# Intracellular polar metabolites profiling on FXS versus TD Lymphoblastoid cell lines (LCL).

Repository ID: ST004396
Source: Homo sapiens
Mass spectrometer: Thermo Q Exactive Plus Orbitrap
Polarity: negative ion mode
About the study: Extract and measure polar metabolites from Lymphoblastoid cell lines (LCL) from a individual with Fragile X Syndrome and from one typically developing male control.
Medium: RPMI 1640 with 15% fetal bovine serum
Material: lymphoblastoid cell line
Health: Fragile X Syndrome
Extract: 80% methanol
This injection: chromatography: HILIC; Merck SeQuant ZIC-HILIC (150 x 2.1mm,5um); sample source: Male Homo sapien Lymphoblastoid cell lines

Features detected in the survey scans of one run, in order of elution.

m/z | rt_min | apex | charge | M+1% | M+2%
228.089 | 7.42 | 1.4e5 | - | - | -
112.922 | 7.42 | 1.1e5 | - | - | -
195.010 | 7.42 | 1.0e5 | - | - | -
243.100 | 7.42 | 9.7e4 | - | - | -
182.856 | 7.42 | 7.8e4 | - | - | -
199.062 | 7.42 | 7.7e4 | - | - | -
132.019 | 7.42 | 7.6e4 | - | - | -
142.040 | 7.42 | 7.5e4 | - | - | -
135.019 | 7.42 | 6.6e4 | - | - | -
253.085 | 7.42 | 5.2e4 | - | - | -
282.111 | 7.42 | 4.2e4 | - | - | -
363.023 | 7.43 | 2.0e5 | 1 | 13 | 5
221.049 | 7.43 | 6.0e4 | - | - | -
267.035 | 7.43 | 5.7e4 | - | - | -
289.909 | 7.43 | 4.9e4 | - | - | -
128.034 | 7.45 | 3.7e5 | - | - | -
97.003 | 7.45 | 1.3e5 | - | - | -
136.876 | 7.45 | 1.2e5 | - | - | -
371.137 | 7.45 | 9.2e4 | 1 | 39 | -
418.113 | 7.45 | 9.1e4 | 1 | 23 | 34
179.859 | 7.45 | 7.6e4 | - | - | -
346.879 | 7.45 | 5.8e4 | - | - | -
246.100 | 7.45 | 4.2e4 | - | - | -
371.868 | 7.45 | 4.2e4 | - | - | -
97.107 | 7.45 | 3.9e4 | - | - | -
220.048 | 7.47 | 3.5e5 | - | - | -
133.886 | 7.47 | 2.4e5 | - | - | -
219.052 | 7.47 | 1.4e5 | - | - | -
206.071 | 7.47 | 1.3e5 | - | - | -
150.885 | 7.47 | 1.3e5 | - | - | -
116.003 | 7.47 | 8.3e4 | - | - | -
362.027 | 7.47 | 6.0e4 | - | - | -
289.070 | 7.47 | 6.0e4 | - | - | -
249.024 | 7.47 | 4.3e4 | - | - | -
246.806 | 7.47 | 4.2e4 | - | - | -
243.045 | 7.48 | 6.5e4 | - | - | -
320.092 | 7.50 | 2.7e5 | 1 | 18 | 4
169.097 | 7.50 | 1.9e5 | - | - | -
172.957 | 7.50 | 1.9e5 | - | - | -
98.973 | 7.50 | 1.7e5 | - | - | -
152.882 | 7.50 | 1.6e5 | - | - | -
96.965 | 7.50 | 1.6e5 | - | - | -
89.020 | 7.50 | 1.2e5 | - | - | -
192.889 | 7.50 | 1.1e5 | - | - | -
186.841 | 7.50 | 8.4e4 | - | - | -
96.959 | 7.50 | 7.3e4 | - | - | -
292.892 | 7.50 | 6.5e4 | - | - | -
74.960 | 7.50 | 6.5e4 | - | - | -
94.003 | 7.52 | 2.9e5 | - | - | -
137.035 | 7.52 | 2.8e5 | - | - | -
96.008 | 7.52 | 2.5e5 | - | - | -
140.045 | 7.52 | 2.3e5 | - | - | -
248.054 | 7.52 | 2.2e5 | - | - | -
172.027 | 7.52 | 2.0e5 | - | - | -
174.078 | 7.52 | 1.5e5 | - | - | -
139.050 | 7.52 | 1.3e5 | - | - | -
104.024 | 7.52 | 1.3e5 | - | - | -
205.072 | 7.52 | 1.3e5 | - | - | -
186.043 | 7.52 | 1.2e5 | - | - | -
196.064 | 7.52 | 1.2e5 | - | - | -
89.026 | 7.52 | 1.2e5 | - | - | -
115.014 | 7.52 | 1.1e5 | - | - | -
153.041 | 7.52 | 1.0e5 | - | - | -
270.798 | 7.52 | 9.5e4 | - | - | -
191.093 | 7.52 | 8.4e4 | - | - | -
100.970 | 7.52 | 8.1e4 | - | - | -
370.869 | 7.52 | 7.9e4 | - | - | -
229.084 | 7.52 | 7.6e4 | - | - | -
123.030 | 7.52 | 7.5e4 | - | - | -
174.946 | 7.52 | 6.2e4 | - | - | -
109.003 | 7.52 | 5.9e4 | - | - | -
244.084 | 7.52 | 5.6e4 | - | - | -
243.065 | 7.52 | 5.5e4 | - | - | -
148.890 | 7.52 | 5.2e4 | - | - | -
225.054 | 7.52 | 5.1e4 | - | - | -
247.061 | 7.52 | 4.3e4 | - | - | -
269.014 | 7.52 | 4.0e4 | - | - | -
228.866 | 7.52 | 3.8e4 | - | - | -
266.082 | 7.52 | 3.7e4 | - | - | -
240.065 | 7.52 | 3.7e4 | - | - | -
286.880 | 7.52 | 1.9e5 | - | - | -
198.954 | 7.54 | 3.7e5 | - | - | -
175.062 | 7.54 | 3.6e5 | - | - | -
108.019 | 7.54 | 3.6e5 | - | - | -
146.866 | 7.54 | 3.5e5 | - | - | -
93.008 | 7.54 | 3.4e5 | - | - | -
144.869 | 7.54 | 2.8e5 | - | - | -
149.046 | 7.54 | 2.7e5 | - | - | -
177.077 | 7.54 | 2.7e5 | - | - | -
172.062 | 7.54 | 2.3e5 | - | - | -
152.045 | 7.54 | 2.2e5 | - | - | -
138.066 | 7.54 | 1.9e5 | - | - | -
164.046 | 7.54 | 1.9e5 | - | - | -
138.030 | 7.54 | 1.8e5 | - | - | -
160.062 | 7.54 | 1.8e5 | - | - | -
166.061 | 7.54 | 1.7e5 | - | - | -
150.030 | 7.54 | 1.6e5 | - | - | -
91.027 | 7.54 | 1.5e5 | - | - | -
161.082 | 7.54 | 1.5e5 | - | - | -
123.019 | 7.54 | 1.5e5 | - | - | -
288.877 | 7.54 | 1.5e5 | - | - | -
116.024 | 7.54 | 1.4e5 | - | - | -
162.078 | 7.54 | 1.4e5 | - | - | -
120.019 | 7.54 | 1.4e5 | - | - | -
151.061 | 7.54 | 1.3e5 | - | - | -
137.046 | 7.54 | 1.3e5 | - | - | -
125.000 | 7.54 | 1.3e5 | - | - | -
122.018 | 7.54 | 1.3e5 | - | - | -
191.057 | 7.54 | 1.3e5 | - | - | -
174.860 | 7.54 | 1.2e5 | - | - | -
178.858 | 7.54 | 1.1e5 | - | - | -
193.072 | 7.54 | 9.8e4 | - | - | -
107.037 | 7.54 | 9.3e4 | - | - | -
167.057 | 7.54 | 9.1e4 | - | - | -
151.050 | 7.54 | 8.7e4 | - | - | -
211.073 | 7.54 | 8.0e4 | - | - | -
110.898 | 7.54 | 7.5e4 | - | - | -
218.068 | 7.54 | 7.3e4 | - | - | -
266.804 | 7.54 | 7.3e4 | - | - | -
236.078 | 7.54 | 7.1e4 | - | - | -
252.066 | 7.54 | 6.9e4 | - | - | -
304.016 | 7.54 | 6.9e4 | - | - | -
188.093 | 7.54 | 6.9e4 | - | - | -
162.030 | 7.54 | 6.4e4 | - | - | -
135.019 | 7.54 | 6.1e4 | - | - | -
234.921 | 7.54 | 5.8e4 | - | - | -
253.942 | 7.54 | 5.3e4 | - | - | -
259.095 | 7.54 | 4.6e4 | - | - | -
252.100 | 7.54 | 4.6e4 | - | - | -
221.067 | 7.54 | 4.4e4 | - | - | -
256.096 | 7.54 | 3.9e4 | - | - | -
234.099 | 7.54 | 3.8e4 | - | - | -
290.906 | 7.54 | 3.8e4 | - | - | -
245.115 | 7.54 | 3.7e4 | - | - | -
242.104 | 7.55 | 5.9e4 | - | - | -
147.067 | 7.57 | 3.4e5 | - | - | -
187.062 | 7.57 | 2.8e5 | - | - | -
202.073 | 7.57 | 2.3e5 | - | - | -
78.958 | 7.57 | 2.2e5 | - | - | -
216.089 | 7.57 | 1.8e5 | - | - | -
132.945 | 7.57 | 1.8e5 | - | - | -
346.891 | 7.57 | 1.6e5 | - | - | -
190.073 | 7.57 | 1.6e5 | - | - | -
225.089 | 7.57 | 1.6e5 | - | - | -
150.885 | 7.57 | 1.4e5 | - | - | -
190.892 | 7.57 | 1.4e5 | - | - | -
80.973 | 7.57 | 1.0e5 | - | - | -
310.902 | 7.57 | 1.0e5 | - | - | -
148.863 | 7.57 | 1.0e5 | - | - | -
147.030 | 7.57 | 1.0e5 | - | - | -
197.957 | 7.57 | 9.8e4 | - | - | -
108.901 | 7.57 | 9.8e4 | - | - | -
72.942 | 7.57 | 9.3e4 | - | - | -
232.084 | 7.57 | 9.2e4 | - | - | -
200.057 | 7.57 | 8.2e4 | - | - | -
255.100 | 7.57 | 8.2e4 | - | - | -
70.945 | 7.57 | 7.8e4 | - | - | -
154.880 | 7.57 | 7.6e4 | - | - | -
174.066 | 7.57 | 7.4e4 | - | - | -
227.070 | 7.57 | 7.1e4 | - | - | -
229.049 | 7.57 | 6.5e4 | - | - | -
269.116 | 7.57 | 6.4e4 | - | - | -
227.105 | 7.57 | 6.1e4 | - | - | -
271.095 | 7.57 | 4.7e4 | - | - | -
231.099 | 7.57 | 4.6e4 | - | - | -
239.069 | 7.57 | 4.5e4 | - | - | -
328.925 | 7.57 | 4.4e4 | - | - | -
258.100 | 7.57 | 4.2e4 | - | - | -
326.760 | 7.57 | 4.1e4 | - | - | -
231.088 | 7.57 | 3.7e4 | - | - | -
296.127 | 7.57 | 3.7e4 | - | - | -
268.914 | 7.57 | 4.1e4 | - | - | -
247.041 | 7.57 | 3.7e4 | - | - | -
364.889 | 7.59 | 1.5e5 | - | - | -
122.019 | 7.59 | 1.5e5 | - | - | -
306.077 | 7.59 | 1.3e5 | 1 | 11 | -
212.094 | 7.59 | 1.1e5 | - | - | -
176.056 | 7.59 | 1.1e5 | - | - | -
254.939 | 7.59 | 1.0e5 | - | - | -
321.050 | 7.59 | 9.6e4 | - | - | -
116.003 | 7.59 | 9.4e4 | - | - | -
100.003 | 7.59 | 8.6e4 | - | - | -
344.110 | 7.59 | 8.5e4 | - | - | -
234.931 | 7.59 | 7.3e4 | - | - | -
239.115 | 7.59 | 7.0e4 | - | - | -
348.888 | 7.59 | 6.5e4 | 1 | 12 | -
251.945 | 7.59 | 5.8e4 | - | - | -
306.013 | 7.59 | 4.7e4 | - | - | -
257.925 | 7.59 | 4.7e4 | - | - | -
361.975 | 7.59 | 4.5e4 | - | - | -
236.928 | 7.59 | 4.4e4 | - | - | -
244.856 | 7.59 | 3.9e4 | - | - | -
330.919 | 7.60 | 2.9e5 | 1 | 26 | 46
252.942 | 7.60 | 2.0e5 | - | - | -
276.932 | 7.60 | 1.5e5 | - | - | -
258.921 | 7.60 | 1.2e5 | - | - | -
268.801 | 7.60 | 1.2e5 | - | - | -
336.899 | 7.60 | 1.0e5 | 1 | 20 | 15
312.909 | 7.62 | 3.7e5 | 1 | 24 | 41
288.909 | 7.62 | 2.6e5 | - | - | -
378.098 | 7.62 | 2.5e5 | 1 | 20 | -
88.003 | 7.62 | 2.3e5 | - | - | -
180.859 | 7.62 | 1.8e5 | - | - | -
245.125 | 7.62 | 1.5e5 | 1 | 8 | -
213.015 | 7.62 | 1.2e5 | - | - | -
177.859 | 7.62 | 1.2e5 | - | - | -
287.912 | 7.62 | 9.6e4 | 1 | 30 | -
311.912 | 7.62 | 9.4e4 | - | - | -
122.010 | 7.62 | 8.7e4 | - | - | -
137.023 | 7.62 | 8.4e4 | - | - | -
233.924 | 7.62 | 7.7e4 | - | - | -
329.923 | 7.62 | 7.5e4 | - | - | -
366.886 | 7.62 | 7.2e4 | - | - | -
119.034 | 7.62 | 7.2e4 | - | - | -
406.903 | 7.62 | 6.5e4 | - | - | -
170.828 | 7.62 | 6.1e4 | - | - | -
238.109 | 7.62 | 4.9e4 | - | - | -
262.784 | 7.62 | 4.3e4 | - | - | -
442.867 | 7.62 | 4.0e4 | - | - | -
275.935 | 7.62 | 3.7e4 | - | - | -
239.077 | 7.62 | 1.9e5 | 1 | 6 | -
379.083 | 7.62 | 1.4e5 | 1 | 18 | -
248.804 | 7.62 | 4.2e4 | - | - | -
364.119 | 7.62 | 4.2e4 | - | - | -
268.902 | 7.62 | 3.9e4 | - | - | -
159.904 | 7.64 | 2.1e5 | - | - | -
122.019 | 7.64 | 1.7e5 | - | - | -
152.871 | 7.64 | 1.6e5 | - | - | -
159.844 | 7.64 | 1.2e5 | - | - | -
280.999 | 7.64 | 1.2e5 | - | - | -
135.894 | 7.64 | 1.1e5 | - | - | -
161.841 | 7.64 | 1.1e5 | - | - | -
343.051 | 7.64 | 6.8e4 | - | - | -
348.087 | 7.64 | 4.6e4 | - | - | -
283.030 | 7.64 | 4.5e4 | - | - | -
246.853 | 7.64 | 3.7e4 | - | - | -
231.803 | 7.64 | 4.4e4 | - | - | -
182.929 | 7.66 | 2.8e5 | - | - | -
172.829 | 7.66 | 1.5e5 | - | - | -
173.828 | 7.66 | 1.4e5 | - | - | -
328.169 | 7.66 | 8.3e4 | - | - | -
236.799 | 7.66 | 6.9e4 | - | - | -
153.868 | 7.66 | 6.7e4 | - | - | -
238.128 | 7.66 | 5.3e4 | - | - | -
233.800 | 7.66 | 4.5e4 | - | - | -
330.166 | 7.66 | 4.2e4 | - | - | -
234.803 | 7.67 | 4.8e4 | - | - | -
168.835 | 7.69 | 1.6e5 | - | - | -
89.026 | 7.69 | 1.3e5 | - | - | -
143.034 | 7.69 | 1.2e5 | - | - | -
201.801 | 7.69 | 1.1e5 | - | - | -
155.035 | 7.69 | 7.8e4 | - | - | -
169.051 | 7.69 | 6.1e4 | - | - | -
149.035 | 7.69 | 6.1e4 | - | - | -
155.070 | 7.69 | 5.9e4 | - | - | -
218.068 | 7.69 | 5.7e4 | - | - | -
92.959 | 7.69 | 4.6e4 | - | - | -
99.080 | 7.69 | 4.3e4 | - | - | -
144.056 | 7.71 | 2.3e5 | - | - | -
160.051 | 7.71 | 2.1e5 | - | - | -
146.071 | 7.71 | 2.1e5 | - | - | -
143.070 | 7.71 | 1.9e5 | - | - | -
146.035 | 7.71 | 1.7e5 | - | - | -
184.062 | 7.71 | 1.6e5 | - | - | -
214.073 | 7.71 | 1.6e5 | - | - | -
201.077 | 7.71 | 1.5e5 | - | - | -
158.046 | 7.71 | 1.5e5 | - | - | -
108.038 | 7.71 | 1.3e5 | - | - | -
183.067 | 7.71 | 1.2e5 | - | - | -
108.055 | 7.71 | 1.2e5 | - | - | -
124.028 | 7.71 | 1.2e5 | - | - | -
142.050 | 7.71 | 1.1e5 | - | - | -
127.014 | 7.71 | 1.1e5 | - | - | -
146.054 | 7.71 | 1.1e5 | - | - | -
107.036 | 7.71 | 9.2e4 | - | - | -
196.062 | 7.71 | 9.0e4 | - | - | -
158.071 | 7.71 | 8.9e4 | - | - | -
151.050 | 7.71 | 8.7e4 | - | - | -
203.093 | 7.71 | 8.6e4 | - | - | -
124.039 | 7.71 | 8.6e4 | - | - | -
145.086 | 7.71 | 8.4e4 | - | - | -
156.056 | 7.71 | 8.3e4 | - | - | -
119.946 | 7.71 | 8.2e4 | - | - | -
147.030 | 7.71 | 8.2e4 | - | - | -
110.043 | 7.71 | 7.7e4 | - | - | -
211.073 | 7.71 | 7.0e4 | - | - | -
126.018 | 7.71 | 7.0e4 | - | - | -
199.073 | 7.71 | 7.0e4 | - | - | -
158.035 | 7.71 | 6.8e4 | - | - | -
105.018 | 7.71 | 6.4e4 | - | - | -
104.024 | 7.71 | 6.3e4 | - | - | -
127.039 | 7.71 | 5.8e4 | - | - | -
187.073 | 7.71 | 4.9e4 | - | - | -
149.054 | 7.71 | 4.7e4 | - | - | -
155.045 | 7.71 | 4.4e4 | - | - | -
270.252 | 7.71 | 3.8e4 | - | - | -
115.039 | 7.74 | 2.9e5 | - | - | -
116.034 | 7.74 | 1.8e5 | - | - | -
257.819 | 7.74 | 1.1e5 | - | - | -
119.060 | 7.74 | 9.1e4 | - | - | -
84.019 | 7.74 | 9.0e4 | - | - | -
204.088 | 7.74 | 8.3e4 | - | - | -
72.992 | 7.74 | 8.3e4 | - | - | -
102.018 | 7.74 | 7.9e4 | - | - | -
111.044 | 7.74 | 7.5e4 | - | - | -
99.007 | 7.74 | 7.3e4 | - | - | -
173.117 | 7.74 | 6.9e4 | - | - | -
90.932 | 7.74 | 6.4e4 | - | - | -
144.066 | 7.74 | 6.2e4 | - | - | -
178.073 | 7.74 | 5.8e4 | - | - | -
76.987 | 7.74 | 5.5e4 | - | - | -
97.003 | 7.74 | 5.1e4 | - | - | -
182.046 | 7.74 | 5.1e4 | - | - | -
174.828 | 7.74 | 4.5e4 | - | - | -
267.100 | 7.74 | 4.4e4 | - | - | -
259.816 | 7.74 | 4.4e4 | - | - | -
135.067 | 7.76 | 9.6e4 | - | - | -
146.965 | 7.76 | 7.1e4 | - | - | -
148.061 | 7.76 | 6.8e4 | - | - | -
167.070 | 7.76 | 6.3e4 | - | - | -
80.010 | 7.76 | 5.8e4 | - | - | -
162.959 | 7.76 | 5.6e4 | - | - | -
217.072 | 7.76 | 4.8e4 | - | - | -
213.077 | 7.76 | 4.5e4 | - | - | -
178.006 | 7.76 | 4.0e4 | - | - | -
140.964 | 7.76 | 4.0e4 | - | - | -
180.077 | 7.76 | 3.8e4 | - | - | -
211.001 | 7.78 | 1.2e5 | - | - | -
176.009 | 7.78 | 1.1e5 | - | - | -
255.822 | 7.78 | 9.4e4 | - | - | -
94.040 | 7.78 | 6.5e4 | - | - | -
125.023 | 7.78 | 5.8e4 | - | - | -
170.046 | 7.78 | 4.9e4 | - | - | -
259.091 | 7.78 | 4.3e4 | - | - | -
242.052 | 7.78 | 3.9e4 | - | - | -
90.970 | 7.81 | 1.7e5 | - | - | -
223.024 | 7.81 | 7.3e4 | - | - | -
167.107 | 7.81 | 4.4e4 | - | - | -
664.119 | 7.83 | 3.0e5 | 1 | 24 | 6
347.075 | 7.83 | 9.0e4 | 1 | 11 | 33
302.073 | 7.83 | 7.7e4 | - | - | -
215.093 | 7.83 | 7.4e4 | - | - | -
89.026 | 7.83 | 7.3e4 | - | - | -
157.116 | 7.83 | 4.3e4 | - | - | -
194.049 | 7.83 | 3.9e4 | - | - | -
129.018 | 7.86 | 2.3e5 | - | - | -
122.019 | 7.86 | 1.3e5 | - | - | -
122.010 | 7.86 | 6.2e4 | - | - | -
224.962 | 7.86 | 5.6e4 | - | - | -
271.091 | 7.86 | 4.7e4 | - | - | -
301.238 | 7.86 | 4.4e4 | - | - | -
146.024 | 7.86 | 4.4e4 | - | - | -
183.138 | 7.86 | 4.3e4 | - | - | -
141.979 | 7.88 | 1.3e5 | - | - | -
188.009 | 7.88 | 1.0e5 | - | - | -
230.105 | 7.88 | 7.9e4 | - | - | -
177.041 | 7.88 | 7.9e4 | - | - | -
251.105 | 7.88 | 5.2e4 | - | - | -
155.065 | 7.88 | 5.1e4 | - | - | -
245.043 | 7.90 | 2.5e5 | 1 | 5 | 42
122.028 | 7.90 | 1.7e5 | - | - | -
188.020 | 7.90 | 1.6e5 | - | - | -
283.103 | 7.90 | 1.2e5 | - | - | -
170.042 | 7.90 | 7.9e4 | - | - | -
166.027 | 7.90 | 6.9e4 | - | - | -
156.110 | 7.90 | 4.8e4 | - | - | -
170.081 | 7.90 | 4.8e4 | - | - | -
190.017 | 7.90 | 4.6e4 | - | - | -
298.114 | 7.90 | 4.6e4 | - | - | -
271.102 | 7.90 | 3.9e4 | - | - | -
125.096 | 7.90 | 3.7e4 | - | - | -
283.091 | 7.91 | 6.4e4 | - | - | -
341.150 | 7.91 | 3.7e4 | - | - | -
377.086 | 7.93 | 2.7e5 | - | - | -
122.019 | 7.93 | 1.5e5 | - | - | -
310.115 | 7.93 | 1.2e5 | 1 | 9 | -
239.140 | 7.93 | 1.2e5 | - | - | -
256.096 | 7.93 | 1.0e5 | 1 | 9 | -
379.083 | 7.93 | 8.8e4 | 1 | 14 | -
242.080 | 7.93 | 8.6e4 | - | - | -
197.021 | 7.93 | 8.1e4 | - | - | -
135.019 | 7.93 | 7.4e4 | - | - | -
292.073 | 7.93 | 7.0e4 | 1 | 7 | 29
122.030 | 7.93 | 6.7e4 | - | - | -
97.028 | 7.93 | 6.2e4 | - | - | -
472.180 | 7.93 | 4.2e4 | - | - | -
141.055 | 7.93 | 3.8e4 | - | - | -
139.075 | 7.93 | 3.7e4 | - | - | -
318.096 | 7.93 | 3.5e5 | - | - | -
283.114 | 7.93 | 1.2e5 | 1 | 9 | -
387.165 | 7.93 | 5.4e4 | 1 | 10 | -
138.066 | 7.95 | 1.6e5 | - | - | -
165.077 | 7.95 | 1.1e5 | - | - | -
137.046 | 7.95 | 6.8e4 | - | - | -
181.028 | 7.95 | 5.1e4 | - | - | -
136.039 | 7.95 | 4.6e4 | - | - | -
122.038 | 7.95 | 4.3e4 | - | - | -
192.988 | 7.95 | 4.3e4 | - | - | -
193.123 | 7.95 | 3.9e4 | - | - | -
144.974 | 7.95 | 3.7e4 | - | - | -
